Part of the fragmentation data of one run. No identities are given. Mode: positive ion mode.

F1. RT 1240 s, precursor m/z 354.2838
above 50% of base peak: m/z 103.0631, 175.0425
20-50%: m/z 337.2180
5-20%: m/z 336.2980

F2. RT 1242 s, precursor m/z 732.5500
above 50% of base peak: m/z 183.9777
5-20%: m/z 547.3530, 673.4950, 714.4668, 715.5547
below 5%: m/z 591.4877

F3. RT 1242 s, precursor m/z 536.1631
above 50% of base peak: m/z 149.0442, 281.0498, 299.0605
20-50%: m/z 344.9747, 415.0347
5-20%: m/z 104.1067, 167.0545, 184.0723, 221.0831, 223.0623, 225.0423, 239.0937, 326.9636, 341.0163, 359.0270
below 5%: m/z 173.0799

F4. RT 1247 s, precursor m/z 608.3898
above 50% of base peak: m/z 183.9798
5-20%: m/z 467.4118, 590.4573

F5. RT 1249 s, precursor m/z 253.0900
above 50% of base peak: m/z 210.9519, 235.1703
20-50%: m/z 195.0270, 217.2033
5-20%: m/z 109.1289, 111.1080, 169.0660, 193.0966, 197.1581, 207.2130
below 5%: m/z 95.1029, 137.1293

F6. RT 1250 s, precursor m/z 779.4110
above 50% of base peak: m/z 761.4489
20-50%: m/z 594.6052, 743.4877, 762.5677
5-20%: m/z 303.3403, 390.3594, 452.8596, 519.3586, 533.5158, 535.4594, 593.4343, 605.5178, 606.5775, 616.4075, 638.4780, 655.7107, 659.7220, 669.3448, 674.6445, 681.6395, 691.5852, 692.5264, 694.3918, 697.2854, 705.4502, 717.6536, 719.1072, 719.9327, 720.7008, 721.5955, 726.6412, 729.4744, 734.5217, 735.4009, 736.5223, 747.4677

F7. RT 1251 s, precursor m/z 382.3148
above 50% of base peak: m/z 103.0818, 364.3364
20-50%: m/z 175.0564, 337.2044
5-20%: m/z 290.2448, 365.3023
below 5%: m/z 272.3002, 324.2801

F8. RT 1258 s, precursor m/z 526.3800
above 50% of base peak: m/z 184.0725
20-50%: m/z 104.1067, 185.0761, 186.0769
5-20%: m/z 105.1100
below 5%: m/z 124.9995, 283.2622

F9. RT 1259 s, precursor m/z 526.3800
above 50% of base peak: m/z 508.4007
5-20%: m/z 184.0320, 185.0201, 507.4166
below 5%: m/z 185.9907

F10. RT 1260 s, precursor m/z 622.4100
above 50% of base peak: m/z 184.0292, 577.5090
20-50%: m/z 578.4970
5-20%: m/z 481.4018
below 5%: m/z 562.4037, 576.5129, 604.4486

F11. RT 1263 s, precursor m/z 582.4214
above 50% of base peak: m/z 524.4885, 526.2226
20-50%: m/z 441.4870, 525.2364, 564.4484
5-20%: m/z 439.4790, 519.4611, 527.2093, 537.4603, 565.4698
below 5%: m/z 371.1319, 440.4826, 501.3885

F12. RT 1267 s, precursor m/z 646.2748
above 50% of base peak: m/z 602.4564
20-50%: m/z 505.3820, 628.3321
5-20%: m/z 184.0474, 225.9357, 305.9236, 506.3658, 586.3371, 603.4167, 629.3828, 636.9183, 637.7367
below 5%: m/z 587.4149

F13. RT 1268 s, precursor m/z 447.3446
above 50% of base peak: m/z 141.0622, 289.1225, 431.1519, 447.3409
20-50%: m/z 124.9557, 162.9883, 307.2029, 429.3896, 430.5211
5-20%: m/z 85.0638, 99.1305, 109.1205, 123.1002, 149.0660, 181.0591, 267.2301, 312.2943, 323.3644, 384.3943, 387.2482, 391.2194, 402.3452
below 5%: m/z 165.1737, 167.0862, 321.3075, 405.4309, 431.9249

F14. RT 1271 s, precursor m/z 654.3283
above 50% of base peak: m/z 637.3586
5-20%: m/z 469.5038, 591.3914, 609.4425, 636.4493, 638.0187

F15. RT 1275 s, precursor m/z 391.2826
above 50% of base peak: m/z 148.9638, 279.1139
20-50%: m/z 113.0489, 261.0168
5-20%: m/z 166.9811, 373.3501
below 5%: m/z 195.1873, 374.3137

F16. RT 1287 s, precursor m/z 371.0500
above 50% of base peak: m/z 329.0365
20-50%: m/z 195.0133, 259.1533, 355.0893
5-20%: m/z 129.0099, 147.0015, 241.0660, 295.0369, 310.9478, 325.3168, 326.2090, 353.2870
below 5%: m/z 203.1525, 268.3098, 328.1534

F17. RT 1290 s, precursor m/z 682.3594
above 50% of base peak: m/z 637.3168
20-50%: m/z 546.4268
5-20%: m/z 184.0241, 497.4301, 606.3566, 650.3514, 664.6154
below 5%: m/z 541.4540, 665.5928

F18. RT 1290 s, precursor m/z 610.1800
above 50% of base peak: m/z 184.0722, 355.0681
20-50%: m/z 221.0831, 285.0081, 299.0603
5-20%: m/z 149.0441, 185.0760, 239.0938, 281.0497, 344.9748, 400.9827, 415.0349, 418.9933
below 5%: m/z 425.3229

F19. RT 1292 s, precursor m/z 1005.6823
above 50% of base peak: m/z 789.5267, 987.5488, 988.3745
20-50%: m/z 371.1604, 413.4374, 524.3775, 563.2656, 589.4939, 659.3627, 697.3710, 751.7356, 763.5398, 902.1396, 907.7076, 918.5364, 947.6172
5-20%: m/z 374.0865, 379.3270, 427.2051, 465.0991, 585.5322, 603.2460, 665.3725, 691.4042, 725.3732, 733.3740, 755.9683, 801.1575, 889.8295, 893.8322, 917.5552, 920.6760, 945.6503, 955.6919, 961.6279, 969.5942

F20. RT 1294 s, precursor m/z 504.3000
above 50% of base peak: m/z 443.2737, 461.2686
20-50%: m/z 486.3051
5-20%: m/z 459.2870, 487.3345

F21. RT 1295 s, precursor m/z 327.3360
above 50% of base peak: m/z 98.9838
5-20%: m/z 174.9913
below 5%: m/z 233.0349

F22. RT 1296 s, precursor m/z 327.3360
above 50% of base peak: m/z 250.9721
5-20%: m/z 174.9781, 253.1493, 267.2274, 309.2090

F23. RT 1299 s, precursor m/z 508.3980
above 50% of base peak: m/z 445.2917
20-50%: m/z 307.1314, 463.2904
5-20%: m/z 367.3139, 448.2791, 490.3335

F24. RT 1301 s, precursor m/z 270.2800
above 50% of base peak: m/z 252.2195, 253.1628
20-50%: m/z 158.1769
5-20%: m/z 210.1658, 224.2216, 225.1811, 228.2683, 235.2003
below 5%: m/z 123.1490, 124.1053, 212.0248

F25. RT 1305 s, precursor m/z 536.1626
above 50% of base peak: m/z 149.0443, 281.0501, 299.0607
20-50%: m/z 344.9751, 415.0352
5-20%: m/z 167.0547, 184.0725, 221.0835, 223.0625, 239.0939, 326.9644, 341.0163, 359.0273
below 5%: m/z 225.0419, 395.3130

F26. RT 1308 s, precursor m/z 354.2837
above 50% of base peak: m/z 103.0854, 175.0961
20-50%: m/z 337.2630
5-20%: m/z 295.2131, 313.1896, 336.3228
below 5%: m/z 309.3173

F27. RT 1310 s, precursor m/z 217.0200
above 50% of base peak: m/z 157.0878, 175.9793, 199.0545
20-50%: m/z 155.0625, 173.0879, 175.1093
5-20%: m/z 115.0410, 121.1059, 135.0739, 147.1715, 158.1278, 159.1301, 161.1651, 171.1506, 185.1405, 189.1172
below 5%: m/z 97.0962, 105.0093

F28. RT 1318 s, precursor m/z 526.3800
above 50% of base peak: m/z 184.0725
20-50%: m/z 104.1067, 185.0762, 186.0769, 465.2335
5-20%: m/z 105.1100, 124.9993, 167.9790, 508.3642

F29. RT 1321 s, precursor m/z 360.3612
above 50% of base peak: m/z 268.3132, 297.1532, 315.2363
20-50%: m/z 342.3049, 343.1841
5-20%: m/z 91.0127, 98.9841, 100.1238, 119.0618, 123.0148, 141.0747, 165.1451, 237.1984, 242.8258, 279.2056, 284.2305, 286.2650, 300.2041, 302.2181, 314.1512, 316.0280, 319.1352, 325.1910
below 5%: m/z 97.0471, 121.1316, 138.9813, 179.1413, 185.1158, 227.1104, 318.0682

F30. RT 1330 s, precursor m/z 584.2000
above 50% of base peak: m/z 373.0724
20-50%: m/z 371.0923, 372.0867
5-20%: m/z 357.0533, 521.1640

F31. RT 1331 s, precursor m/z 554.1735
above 50% of base peak: m/z 537.4284
20-50%: m/z 491.2835, 509.3310, 536.4151
5-20%: m/z 370.9856, 473.4252, 508.4225, 535.4981
below 5%: m/z 493.3486, 518.4025, 519.3939

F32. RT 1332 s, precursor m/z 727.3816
above 50% of base peak: m/z 629.5485, 667.5352, 669.4083, 709.5413
20-50%: m/z 607.6567, 646.7085, 668.4677, 681.5995, 682.6340
5-20%: m/z 180.9807, 184.1738, 219.1763, 261.9341, 349.2049, 362.1592, 367.1517, 395.1012, 401.2078, 471.1428, 542.5476, 543.4381, 551.0797, 563.4535, 597.4720, 610.5183, 612.4552, 628.6614, 633.6204, 640.4388, 651.3831, 663.9006, 664.6642, 677.4126, 684.3395, 708.4678, 710.4930

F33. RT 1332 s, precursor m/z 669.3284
above 50% of base peak: m/z 181.0253, 313.1190, 369.1814
20-50%: m/z 557.2045, 613.2669
5-20%: m/z 189.0304, 227.0458, 241.0615, 245.0928, 257.0564, 283.1084, 501.1424
below 5%: m/z 147.1163, 175.0148, 669.3295

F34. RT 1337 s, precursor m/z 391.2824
above 50% of base peak: m/z 148.9895, 279.1108
20-50%: m/z 113.0636
5-20%: m/z 166.9835, 260.9749, 373.3526

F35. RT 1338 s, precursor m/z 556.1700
above 50% of base peak: m/z 313.1706, 493.4826, 511.5156, 537.8857, 538.5347, 539.5122
20-50%: m/z 316.1448, 381.1300, 492.8340, 501.2275, 510.4918
5-20%: m/z 195.1617, 211.1357, 223.1694, 237.2132, 283.2024, 298.1507, 312.2737, 314.2171, 353.3847, 371.3687, 373.1620, 391.3307, 416.0212, 433.4626, 442.4049, 451.3838, 465.6551, 475.4988, 482.3478, 496.3626, 498.4756, 509.7546, 513.4052, 520.4413, 521.3897

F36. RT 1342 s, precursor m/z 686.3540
above 50% of base peak: m/z 431.0877
20-50%: m/z 429.1118, 430.0979, 546.3870, 651.5580, 668.4535, 669.4796
5-20%: m/z 184.1457, 343.1089, 355.1127, 357.2159, 413.2874, 432.1981, 545.4449, 588.5896, 605.4044, 622.7657, 623.5232, 627.3516, 628.5613, 641.3361, 654.4564
below 5%: m/z 221.0453, 267.1117, 341.1397, 356.1218, 626.4271, 667.8102

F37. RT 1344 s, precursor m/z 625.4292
above 50% of base peak: m/z 440.3748, 607.4854
20-50%: m/z 219.1168, 339.3518, 482.4932, 484.4206, 562.4992, 567.3957, 580.5100, 606.5161
5-20%: m/z 184.0830, 195.0933, 340.3067, 353.2434, 369.2281, 436.7247, 437.4758, 439.3814, 465.3957, 467.3872, 481.4400, 483.4741, 493.4637, 509.3874, 521.2849, 537.5121, 543.5715, 544.5996, 549.4604, 565.3452, 575.4176, 579.7449, 581.3977, 582.4627, 594.3921, 608.4287

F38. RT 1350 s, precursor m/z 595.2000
above 50% of base peak: m/z 454.4185, 577.4523
20-50%: m/z 535.4380, 537.4189, 549.5541, 576.6447
5-20%: m/z 184.0351, 195.1074, 317.3266, 342.3106, 355.3198, 377.4269, 389.3112, 393.4421, 437.6785, 477.5219, 483.4022, 487.1678, 488.1528, 491.2431, 497.4205, 506.3203, 510.5017, 518.3502, 519.4479, 522.4798, 532.5298, 533.4039, 534.5391, 536.3775, 539.1779, 550.6104, 551.5559, 558.6340, 559.5332, 578.4838

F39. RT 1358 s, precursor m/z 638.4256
above 50% of base peak: m/z 583.3148
20-50%: m/z 582.2212, 621.4078
5-20%: m/z 184.0783, 341.4165, 454.3904, 509.5165, 576.6645, 579.4899, 580.6352, 584.2621, 593.5226, 594.5050, 622.4999
below 5%: m/z 383.3001, 497.6015, 526.4938, 595.4461

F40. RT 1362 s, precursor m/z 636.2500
above 50% of base peak: m/z 100.1118, 184.0725
5-20%: m/z 309.2776

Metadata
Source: Mus musculus
Mass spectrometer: LTQ Orbitrap Velos
Preparation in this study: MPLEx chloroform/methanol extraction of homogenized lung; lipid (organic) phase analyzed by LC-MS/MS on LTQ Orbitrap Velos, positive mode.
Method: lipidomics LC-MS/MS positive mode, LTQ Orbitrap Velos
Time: 4 days
Material: lung
Title: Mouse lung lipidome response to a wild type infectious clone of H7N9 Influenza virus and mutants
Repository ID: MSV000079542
